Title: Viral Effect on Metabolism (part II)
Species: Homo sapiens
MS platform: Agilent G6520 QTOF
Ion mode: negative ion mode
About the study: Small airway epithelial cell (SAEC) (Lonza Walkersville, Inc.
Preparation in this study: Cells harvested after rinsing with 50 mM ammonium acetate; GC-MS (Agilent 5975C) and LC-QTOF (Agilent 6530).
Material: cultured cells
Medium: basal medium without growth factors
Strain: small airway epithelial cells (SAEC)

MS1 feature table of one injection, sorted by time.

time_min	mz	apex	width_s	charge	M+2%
3.02	330.980	3.1e3	44	-	-
3.02	411.242	2.0e3	7	-	-
3.02	468.302	1.2e3	7	-	-
3.02	261.057	1.2e3	33	-	-
3.03	820.407	4.2e3	14	1	-
3.03	367.212	3.7e3	9	-	-
3.03	476.279	2.1e3	15	-	-
3.03	368.974	1.9e3	9	-	-
3.05	323.193	4.2e3	7	-	-
3.05	452.275	2.7e3	16	-	-
3.05	485.277	2.5e3	10	1	-
3.05	287.100	1.7e3	62	-	-
3.07	344.981	2.4e3	35	-	-
3.07	641.248	2.4e3	9	-	-
3.07	739.343	1.2e3	10	-	-
3.08	695.315	3.1e3	10	1	-
3.08	424.113	1.6e3	62	-	-
3.08	792.380	1.5e3	15	-	-
3.10	280.983	4.2e3	47	-	-
3.10	271.084	4.1e3	55	-	-
3.10	365.099	2.3e3	43	-	-
3.10	354.853	1.2e3	81	-	-
3.12	621.279	2.2e3	10	-	-
3.12	316.117	1.9e3	44	-	-
3.12	691.318	1.4e3	8	-	-
3.12	315.125	1.4e3	6	-	-
3.12	421.402	1.4e3	11	-	-
3.13	257.047	1.6e3	50	-	-
3.13	176.984	1.6e3	17	-	-
3.13	428.233	1.4e3	8	-	-
3.15	275.106	2.0e3	103	-	-
3.17	395.387	2.8e3	12	1	-
3.17	267.090	1.3e3	28	-	-
3.18	681.315	1.8e3	10	-	-
3.20	365.103	2.3e3	34	-	-
3.20	365.258	1.6e3	11	-	-
3.20	499.142	1.6e3	31	-	-
3.20	294.983	1.3e3	26	-	-
3.20	334.143	1.2e3	56	-	-
3.20	474.261	1.2e3	9	-	-
